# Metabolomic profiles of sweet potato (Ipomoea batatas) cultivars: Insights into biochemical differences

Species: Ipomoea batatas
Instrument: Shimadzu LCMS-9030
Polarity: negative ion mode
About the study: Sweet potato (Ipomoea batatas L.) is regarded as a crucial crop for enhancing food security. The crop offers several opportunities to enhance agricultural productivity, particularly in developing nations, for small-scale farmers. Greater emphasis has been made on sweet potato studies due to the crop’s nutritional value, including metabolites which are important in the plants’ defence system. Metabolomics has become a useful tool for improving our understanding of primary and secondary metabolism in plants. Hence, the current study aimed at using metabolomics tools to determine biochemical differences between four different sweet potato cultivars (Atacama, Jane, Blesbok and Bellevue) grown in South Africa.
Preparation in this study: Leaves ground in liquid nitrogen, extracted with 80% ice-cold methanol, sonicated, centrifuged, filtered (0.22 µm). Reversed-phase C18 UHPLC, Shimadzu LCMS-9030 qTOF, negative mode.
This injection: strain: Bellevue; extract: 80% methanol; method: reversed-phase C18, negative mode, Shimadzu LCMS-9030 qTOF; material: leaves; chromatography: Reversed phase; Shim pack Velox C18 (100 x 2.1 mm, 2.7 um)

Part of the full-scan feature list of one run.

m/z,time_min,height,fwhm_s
481.3618,7.46,1.5e3,7
557.0020,7.46,1.2e3,5
555.9706,7.46,1.2e3,3
557.3715,7.46,1.1e3,4
445.9246,7.47,4.0e3,15
445.5771,7.47,3.5e3,17
443.6355,7.47,1.2e3,2
447.7356,7.47,1.1e3,4
555.6956,7.47,1.1e3,2
555.9352,7.47,2.8e3,1
557.1623,7.47,1.9e3,2
447.5248,7.47,1.5e3,9
556.9716,7.47,1.3e3,3
555.7755,7.47,1.2e3,3
556.7768,7.47,1.1e3,7
557.8120,7.47,9.6e2,5
445.0426,7.47,9.6e2,3
556.1859,7.48,3.8e3,3
447.7203,7.48,1.6e3,3
445.1294,7.48,1.6e3,2
447.7571,7.48,1.1e3,11
443.1352,7.48,1.0e3,3
556.4087,7.48,3.7e3,3
966.5870,7.48,1.5e3,13
446.0803,7.48,1.5e3,2
556.8878,7.48,1.3e3,4
555.5700,7.48,1.2e3,3
556.7210,7.48,1.1e3,6
556.1707,7.48,3.0e3,2
481.3797,7.48,2.9e3,1
556.5358,7.48,1.4e3,2
555.9136,7.48,1.4e3,3
433.3623,7.48,1.3e3,6
556.0976,7.49,2.0e3,2
557.4471,7.49,1.2e3,7
555.9480,7.49,1.1e3,2
655.2120,7.49,1.0e3,5
556.5749,7.49,2.0e3,2
606.2454,7.49,1.5e3,10
555.8322,7.49,1.4e3,1
556.9183,7.49,1.3e3,5
447.3461,7.50,2.1e3,1
915.4929,7.50,2.0e3,1
557.4171,7.50,1.8e3,8
482.3626,7.50,1.3e3,3
595.4223,7.50,1.3e3,2
556.7486,7.50,9.9e2,6
545.2946,7.50,2.2e3,1
555.6008,7.50,1.5e3,2
555.9786,7.50,1.5e3,3
555.8013,7.50,1.3e3,4
557.0346,7.50,1.1e3,7
556.4011,7.50,2.7e3,3
555.8707,7.50,1.6e3,1
556.0202,7.51,1.7e3,4
546.2960,7.51,1.4e3,2
556.1240,7.51,3.1e3,2
915.4800,7.51,2.0e3,2
555.6614,7.51,1.4e3,2
556.4497,7.51,1.4e3,3
556.6380,7.51,9.4e2,1
556.0902,7.51,2.0e3,2
556.2303,7.51,1.7e3,2
557.3927,7.51,1.2e3,6
555.5397,7.52,1.7e3,1
566.3475,7.52,2.8e3,8
556.8083,7.52,1.4e3,5
557.1058,7.52,1.3e3,7
555.7662,7.53,1.5e3,2
555.8395,7.53,1.5e3,2
637.2589,7.53,1.2e3,7
555.5119,7.53,1.2e3,2
624.2767,7.53,1.5e3,15
809.5032,7.53,1.2e3,8
555.9903,7.53,1.1e3,2
556.8605,7.53,1.1e3,7
878.4075,7.54,2.7e3,20
555.4511,7.54,3.5e3,16
445.5315,7.54,1.9e3,1
556.5479,7.54,1.3e3,4
353.2490,7.54,1.3e3,4
501.2246,7.54,1.8e3,6
515.2301,7.54,1.2e3,12
447.3680,7.54,1.1e3,1
557.1926,7.54,1.1e3,3
556.4196,7.55,3.3e3,2
555.7798,7.55,1.4e3,3
555.9639,7.55,1.2e3,2
556.0060,7.55,1.2e3,2
854.4705,7.55,1.2e3,9
557.1381,7.55,9.5e2,10
556.8414,7.55,1.0e3,2
556.9427,7.55,9.9e2,1
556.3883,7.56,1.2e3,2
545.3140,7.56,1.2e3,1
556.2465,7.56,1.1e3,2
555.6488,7.56,1.3e3,2
853.4662,7.56,2.2e3,14
555.5378,7.56,1.6e3,2
556.4631,7.56,1.3e3,2
556.0216,7.56,1.1e3,3
555.6938,7.57,1.8e3,1
879.4107,7.57,1.2e3,11
445.5110,7.57,3.2e3,4
447.3479,7.57,1.0e3,4
447.5470,7.58,1.2e3,2
278.1588,7.58,2.2e3,2
915.4738,7.58,1.7e3,4
556.0624,7.58,9.8e2,3
581.2113,7.59,2.5e3,4
144.9233,7.59,9.7e2,7
545.2933,7.59,2.7e3,5
981.4529,7.59,1.1e3,7
546.2840,7.59,1.0e3,3
555.1252,7.59,2.7e3,2
556.2242,7.59,1.6e3,5
555.7890,7.59,1.3e3,2
608.2610,7.59,9.7e2,5
398.1331,7.60,3.5e3,6
642.3972,7.60,2.0e3,6
400.1304,7.60,1.5e3,6
279.2332,7.60,2.8e3,7
327.1836,7.60,1.6e3,13
529.1620,7.60,1.4e3,5
481.3625,7.60,1.2e3,10
447.1242,7.60,9.9e2,5
556.4307,7.60,2.1e3,3
134.8944,7.60,1.9e3,15
544.1670,7.60,1.5e3,9
649.2006,7.60,9.6e2,9
521.1627,7.61,1.4e3,8
528.1599,7.61,3.4e3,6
445.7616,7.61,2.7e3,4
607.2574,7.61,1.7e3,6
557.1681,7.61,1.1e3,3
555.2264,7.62,1.7e3,3
855.4831,7.62,1.5e3,9
928.5055,7.62,1.1e3,7
555.6055,7.62,1.1e3,1
555.5110,7.62,1.4e3,3
445.5295,7.62,1.2e3,2
556.9713,7.62,1.1e3,1
482.1528,7.62,1.4e3,2
555.0756,7.62,1.4e3,2
556.0522,7.62,1.4e3,2
927.5023,7.63,2.4e3,6
555.8115,7.63,1.5e3,1
130.9439,7.63,1.2e3,15
555.5920,7.63,1.1e3,1
915.5037,7.63,1.1e3,2
447.5448,7.63,1.1e3,1
399.1351,7.63,1.1e3,6
949.4856,7.63,3.3e3,7
100.9332,7.63,1.9e3,13
556.0931,7.63,1.6e3,2
559.3001,7.63,1.3e3,4
964.5275,7.63,1.3e3,6
555.9926,7.63,1.3e3,2
915.4861,7.63,1.2e3,2
555.8490,7.63,1.2e3,2
446.4454,7.63,1.2e3,3
985.5064,7.63,1.2e3,4
557.3904,7.63,1.1e3,5
410.2403,7.63,2.8e3,10
445.5484,7.63,1.9e3,5
408.1619,7.63,1.4e3,8
565.1940,7.63,1.2e3,12
600.1615,7.63,1.0e3,7
445.1407,7.64,2.0e3,3
556.8480,7.64,1.5e3,4
427.1650,7.64,1.4e3,8
556.1721,7.65,2.4e3,3
445.1721,7.65,1.7e3,3
481.5027,7.65,1.3e3,3
557.1934,7.65,1.2e3,2
716.3750,7.65,2.4e3,8
556.1797,7.65,1.9e3,2
592.2343,7.65,1.9e3,5
555.6078,7.65,1.2e3,2
617.2336,7.65,1.0e3,7
481.8432,7.65,9.8e2,2
555.1451,7.65,3.6e3,5
556.1127,7.65,1.5e3,2
481.9669,7.65,1.0e3,3
446.3552,7.66,3.3e3,5
445.8278,7.66,3.1e3,3
481.9368,7.66,1.8e3,2
481.7445,7.66,1.3e3,3
481.8817,7.66,1.1e3,2
278.1633,7.66,1.1e3,4
482.8564,7.66,9.6e2,7
550.2498,7.66,1.8e3,8
483.3798,7.66,1.5e3,11
482.7253,7.66,1.1e3,4
481.7083,7.66,9.8e2,2
555.1328,7.67,3.1e3,4
963.5246,7.67,2.1e3,7
555.5223,7.67,1.7e3,2
556.2187,7.67,1.4e3,2
445.9911,7.67,1.3e3,2
